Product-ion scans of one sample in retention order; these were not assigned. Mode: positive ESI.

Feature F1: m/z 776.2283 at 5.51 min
30-100%: 184.072, 355.070, 371.099, 593.449, 717.450, 730.536, 754.542, 776.229
5-30%: 281.051, 341.021, 429.085, 445.124, 503.106, 571.473, 616.173, 617.168, 741.557, 749.542

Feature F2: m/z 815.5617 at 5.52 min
30-100%: 184.075, 757.539
5-30%: 185.078, 186.081, 219.175, 599.501, 626.522, 698.557, 716.574, 730.510, 731.528, 744.541, 752.512, 754.530, 755.529, 756.552, 777.526, 798.544

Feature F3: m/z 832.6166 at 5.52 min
30-100%: 774.559
5-30%: 184.073, 647.452, 687.483, 730.532, 731.541, 732.544, 733.543
0-5%: 534.261, 550.346, 563.352, 604.277, 607.426, 647.496, 676.455, 750.576, 788.496, 814.533

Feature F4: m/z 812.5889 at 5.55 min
30-100%: 754.537, 812.593
5-30%: 184.074, 627.526
0-5%: 502.328, 552.505, 752.481, 752.518, 753.477

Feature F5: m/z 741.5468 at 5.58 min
30-100%: 741.545
5-30%: 558.480, 682.474, 730.535
0-5%: 184.071, 626.510, 682.529, 693.434

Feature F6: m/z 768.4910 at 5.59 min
30-100%: 184.074, 709.409
5-30%: 310.315, 709.452
0-5%: 669.459, 766.066

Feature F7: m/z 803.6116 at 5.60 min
30-100%: 219.174, 220.178, 221.181, 786.531
5-30%: 730.468
0-5%: 184.073, 203.142, 204.146, 620.470, 674.401, 729.465, 730.541, 744.462, 785.527, 800.990

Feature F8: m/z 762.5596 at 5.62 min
30-100%: 762.558
5-30%: 184.073, 621.486
0-5%: 310.307, 573.500, 579.484, 704.522, 704.570

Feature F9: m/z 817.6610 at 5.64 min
30-100%: 184.073, 730.537, 759.564
5-30%: 219.173, 364.184, 576.263, 632.332, 688.380, 688.406, 718.538, 744.459, 756.550, 758.554, 778.524, 800.513
0-5%: 217.156, 470.223, 526.298

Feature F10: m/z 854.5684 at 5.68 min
30-100%: 577.518, 854.559
5-30%: 184.073, 837.546
0-5%: 600.299, 794.495

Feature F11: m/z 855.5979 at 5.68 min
30-100%: 578.521, 756.552
5-30%: 184.073, 577.516, 838.551
0-5%: 185.076, 795.504

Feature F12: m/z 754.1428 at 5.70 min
30-100%: 184.072
5-30%: 543.490, 596.494, 620.471, 666.494, 667.501, 668.494, 704.574, 705.574, 721.484, 725.546, 725.577, 726.516, 726.567, 727.568, 732.516
0-5%: 146.981, 729.527

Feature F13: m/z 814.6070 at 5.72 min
30-100%: 756.554
5-30%: 184.073, 814.605

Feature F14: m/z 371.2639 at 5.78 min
30-100%: 162.947, 362.259, 371.268
5-30%: 222.020, 264.268
0-5%: 73.047, 86.098, 104.114, 118.921, 184.075

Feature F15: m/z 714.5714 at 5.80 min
30-100%: 184.073, 573.485, 703.571
5-30%: 542.489, 666.481
0-5%: 263.231, 452.265, 502.492, 520.513, 599.492, 685.026, 704.575

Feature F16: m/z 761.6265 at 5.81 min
30-100%: 703.573
5-30%: 184.073
0-5%: 685.564

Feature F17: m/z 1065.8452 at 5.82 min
30-100%: 703.572, 725.554
5-30%: 184.073, 542.482, 666.491, 1065.834
0-5%: 543.481, 666.466, 704.590, 725.517, 756.547, 782.546

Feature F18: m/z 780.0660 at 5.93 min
30-100%: 184.073
5-30%: 528.511, 595.469, 596.471, 597.469, 720.461
0-5%: 146.982, 185.074, 186.081, 574.485, 622.478, 721.461, 778.533

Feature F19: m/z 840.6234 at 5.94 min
30-100%: 782.568
5-30%: 184.073, 840.615
0-5%: 653.548

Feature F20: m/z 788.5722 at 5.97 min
30-100%: 184.073, 603.532, 730.587
5-30%: 599.497, 605.505, 647.502, 729.486
0-5%: 185.075, 352.283, 478.325, 508.317, 550.338, 728.499, 729.585

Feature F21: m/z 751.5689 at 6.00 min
30-100%: 751.565
5-30%: 568.505, 692.498
0-5%: 184.076, 450.305, 476.312, 478.333, 504.348, 546.516, 549.488, 623.408, 637.417, 732.551, 749.145

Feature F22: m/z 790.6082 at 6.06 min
30-100%: 732.551
5-30%: 184.073, 649.517
0-5%: 605.544, 756.552, 757.555

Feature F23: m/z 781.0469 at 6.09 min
30-100%: 184.073, 754.531, 781.052
5-30%: 478.331, 550.324, 645.485, 646.485, 696.466, 732.553, 733.559, 755.536
0-5%: 516.505, 571.464, 597.477, 623.506, 695.455, 721.477, 769.487

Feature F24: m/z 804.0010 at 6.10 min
30-100%: 184.072, 782.568, 783.574, 784.571
5-30%: 185.076, 621.482, 745.473
0-5%: 86.097, 125.000, 186.079, 599.503, 604.532, 758.575

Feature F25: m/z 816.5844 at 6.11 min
30-100%: 758.568, 816.587
5-30%: 184.072, 807.568, 808.579
0-5%: 630.542, 631.558, 717.588, 733.559, 757.468, 782.560, 783.571, 804.549, 806.572, 809.588

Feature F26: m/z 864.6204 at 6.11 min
30-100%: 806.568
5-30%: 184.073, 864.619
0-5%: 679.553

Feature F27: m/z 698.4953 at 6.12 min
30-100%: 681.467
5-30%: 119.087, 311.259, 337.274, 362.242
0-5%: 55.063, 251.141, 388.251, 395.314, 413.315, 543.364, 557.498, 681.346, 681.516

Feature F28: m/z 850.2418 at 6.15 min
30-100%: 355.069, 371.097, 782.564, 782.585, 850.249
5-30%: 184.072, 281.045, 415.033, 445.127, 790.570
0-5%: 429.080

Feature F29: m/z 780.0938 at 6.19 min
30-100%: 184.073, 721.477, 758.567, 759.572, 760.574
5-30%: 185.076, 575.498, 597.484
0-5%: 146.982, 186.078, 761.604

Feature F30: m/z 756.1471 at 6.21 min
30-100%: 184.073
5-30%: 185.072
0-5%: 124.998

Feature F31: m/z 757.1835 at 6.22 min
30-100%: 184.072
5-30%: 185.079, 755.544
0-5%: 86.099, 124.996, 125.011, 496.325, 502.320, 520.347, 696.474, 754.550

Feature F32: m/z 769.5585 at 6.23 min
30-100%: 184.074, 758.569
5-30%: 597.485, 721.478, 759.574
0-5%: 146.982, 185.077, 502.329, 575.506, 580.537, 760.575, 761.578, 762.580

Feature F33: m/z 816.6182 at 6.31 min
30-100%: 758.569
5-30%: 184.073
0-5%: 575.508, 576.506, 631.557, 675.531, 717.527, 784.583

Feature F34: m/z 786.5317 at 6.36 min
30-100%: 184.073, 185.076
5-30%: 125.000, 186.078, 784.074

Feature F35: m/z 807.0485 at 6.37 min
30-100%: 184.073, 623.501, 747.490
5-30%: 146.981, 601.516, 624.493, 748.505, 807.056
0-5%: 748.483, 784.569

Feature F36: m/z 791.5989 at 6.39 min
30-100%: 184.073, 606.552
5-30%: 185.076, 605.549, 650.520
0-5%: 551.328, 789.047

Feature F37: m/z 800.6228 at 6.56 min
30-100%: 184.073, 742.572
5-30%: 185.075
0-5%: 186.077, 768.578, 772.582, 790.589

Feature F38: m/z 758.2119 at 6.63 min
30-100%: 184.073
5-30%: 185.076
0-5%: 124.999

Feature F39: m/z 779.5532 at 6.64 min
30-100%: 779.555
5-30%: 478.331, 504.343, 651.441
0-5%: 419.248, 445.270, 491.295, 577.523, 596.544, 638.427, 638.555, 666.289, 720.527, 739.452, 760.586, 762.578, 765.456, 777.070

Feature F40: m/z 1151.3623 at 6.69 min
30-100%: 760.583, 782.568, 1151.355
5-30%: 184.071, 723.488, 761.593, 783.565
0-5%: 504.349, 599.506, 758.151, 758.590, 759.577, 770.588, 774.593, 780.078, 780.575, 792.583, 1147.670

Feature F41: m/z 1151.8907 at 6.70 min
30-100%: 760.579, 761.587, 782.566, 783.573
5-30%: 184.072, 599.504, 723.490, 724.492
0-5%: 504.345, 577.521, 723.445, 757.622, 762.604, 770.573, 784.590, 786.598, 792.593, 808.581

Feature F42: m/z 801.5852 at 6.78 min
30-100%: 184.073, 577.514, 786.602, 792.605
5-30%: 185.074, 186.077, 198.090, 219.168, 219.178, 385.274, 386.272, 416.302, 417.295, 660.531, 660.564, 786.578, 794.591, 798.599

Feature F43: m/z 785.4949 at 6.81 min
30-100%: 184.073
5-30%: 185.076
0-5%: 125.000

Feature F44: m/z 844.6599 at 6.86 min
30-100%: 786.598
5-30%: 184.073

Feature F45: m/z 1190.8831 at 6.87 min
30-100%: 786.596, 787.600, 808.578, 809.585, 1190.886
5-30%: 184.073, 749.507
0-5%: 603.536, 625.516, 626.526, 750.507, 774.589, 788.604, 810.591, 1187.059

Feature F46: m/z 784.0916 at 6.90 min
30-100%: 184.073
5-30%: 185.077
0-5%: 125.001, 578.515, 600.507, 628.542, 759.556, 780.546, 781.542, 781.569, 782.569

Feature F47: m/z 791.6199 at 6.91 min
30-100%: 791.609
5-30%: 184.073, 186.078, 606.550, 650.518, 748.496
0-5%: 164.009, 185.077, 187.082, 605.553, 628.533, 629.588, 649.506, 732.517, 747.487, 774.595, 786.598, 789.009

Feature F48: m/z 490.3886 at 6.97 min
30-100%: 100.113, 490.394
0-5%: 83.086, 149.018, 391.278

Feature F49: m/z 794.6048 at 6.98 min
30-100%: 653.549, 794.595
5-30%: 184.073
0-5%: 367.320, 554.359

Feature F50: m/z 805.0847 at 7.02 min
30-100%: 746.601
5-30%: 184.073, 663.596, 747.605, 796.581, 797.583, 805.078
0-5%: 502.333, 528.353, 621.472, 629.546, 745.596, 774.568, 774.608, 775.533, 775.588, 796.613

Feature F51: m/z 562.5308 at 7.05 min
30-100%: 195.122, 562.535
5-30%: 89.060, 264.268, 363.315, 517.459
0-5%: 133.086, 151.100, 282.274, 363.302, 377.323, 527.435

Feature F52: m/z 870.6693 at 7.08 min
30-100%: 812.613
5-30%: 184.073, 870.660

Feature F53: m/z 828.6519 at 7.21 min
30-100%: 828.642
5-30%: 184.073, 729.560, 770.608
0-5%: 185.080, 337.281, 338.276, 385.271, 392.290, 393.290, 444.317, 588.540, 665.656, 666.646, 728.559, 769.463, 769.494, 769.526

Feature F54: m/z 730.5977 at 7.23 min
30-100%: 337.273, 338.276, 339.280, 393.296, 589.549
5-30%: 392.291, 394.297, 588.539, 712.546
0-5%: 294.316, 295.318, 307.300, 308.302, 391.278, 460.277, 461.289, 462.288, 587.547

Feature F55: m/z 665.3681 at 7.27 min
30-100%: 567.261, 605.316, 623.325, 665.378
5-30%: 215.145, 241.055, 259.077, 271.202, 279.112, 297.111, 315.156, 361.096, 417.156, 511.190, 511.224, 549.250
0-5%: 159.082, 567.296

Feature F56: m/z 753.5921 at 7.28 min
30-100%: 361.274, 362.278, 392.293, 393.297, 612.543
5-30%: 203.180, 294.316, 484.286, 485.287, 735.548
0-5%: 204.184, 269.226, 295.321, 307.301, 308.302, 466.330, 467.333, 611.540

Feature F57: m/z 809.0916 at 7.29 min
30-100%: 184.073, 625.569, 749.553, 809.098
5-30%: 603.540, 624.567, 627.518, 628.558, 721.571, 748.560, 749.510, 749.582, 788.599, 789.615
0-5%: 124.998, 262.248, 784.571, 788.626

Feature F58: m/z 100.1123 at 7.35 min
30-100%: 55.058, 83.088, 100.114
0-5%: 53.042

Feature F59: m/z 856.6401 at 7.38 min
30-100%: 798.630, 856.636
5-30%: 184.072
0-5%: 739.641, 761.488, 796.515, 796.620, 796.648, 797.510, 797.609

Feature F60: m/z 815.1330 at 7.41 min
30-100%: 184.073
0-5%: 124.999, 185.077

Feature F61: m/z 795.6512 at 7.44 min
30-100%: 612.565, 736.558
5-30%: 184.073

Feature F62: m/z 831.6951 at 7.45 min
30-100%: 831.687
5-30%: 184.073, 773.650
0-5%: 813.683

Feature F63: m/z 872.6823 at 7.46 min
30-100%: 814.630
5-30%: 184.073

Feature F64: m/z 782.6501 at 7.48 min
30-100%: 184.073, 602.583, 764.639
5-30%: 262.254, 584.575, 599.502, 620.597, 641.585, 723.489
0-5%: 577.518

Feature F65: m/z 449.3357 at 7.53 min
30-100%: 419.312
5-30%: 59.062, 162.944, 222.023, 262.251, 410.305, 419.815, 449.336
0-5%: 118.915, 184.066, 262.267, 288.196, 323.255, 350.343, 392.319, 404.308, 410.334

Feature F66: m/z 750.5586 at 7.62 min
30-100%: 184.074, 750.549
5-30%: 88.116, 185.076, 186.076
0-5%: 361.277, 364.266, 387.290, 464.312, 626.578, 663.441

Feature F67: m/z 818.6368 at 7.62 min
30-100%: 184.073, 760.580, 818.633
5-30%: 185.076, 186.080, 633.560, 633.589, 677.578, 731.565, 758.517, 759.531, 762.579, 762.608, 814.700
0-5%: 759.616, 764.570, 800.681, 813.699

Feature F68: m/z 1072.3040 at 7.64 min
30-100%: 1072.308
5-30%: 267.004, 355.071, 371.100, 429.099, 445.123, 503.115, 1037.269
0-5%: 147.069, 207.030, 221.077, 223.065, 281.049, 519.143, 1037.293

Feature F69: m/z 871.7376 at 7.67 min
30-100%: 813.683
5-30%: 184.073, 871.734

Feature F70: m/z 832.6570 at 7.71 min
30-100%: 832.656
5-30%: 184.073, 652.618, 670.634, 774.633
0-5%: 386.277, 389.309, 448.341, 612.608, 616.585, 630.616, 634.620, 647.592, 649.509, 691.596, 773.508, 803.118, 830.000

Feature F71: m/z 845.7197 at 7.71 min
30-100%: 787.667
5-30%: 184.073, 845.714
0-5%: 769.654, 787.593, 789.612

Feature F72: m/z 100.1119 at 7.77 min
30-100%: 55.058, 83.088, 100.114
0-5%: 53.042, 58.071

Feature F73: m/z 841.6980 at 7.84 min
30-100%: 841.703
5-30%: 184.073, 783.573
0-5%: 185.077, 186.076, 468.414, 643.622, 652.356, 781.566, 782.574, 823.684, 823.709, 835.651, 836.685

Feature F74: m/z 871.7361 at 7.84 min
30-100%: 813.683
5-30%: 184.073, 871.736

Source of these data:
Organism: Homo sapiens
Sample: material: plasma; clinical group: scleroderma, low risk of PAH; treatment: peak exercise; method: reversed-phase LC-MS, positive mode, QTOF
Title: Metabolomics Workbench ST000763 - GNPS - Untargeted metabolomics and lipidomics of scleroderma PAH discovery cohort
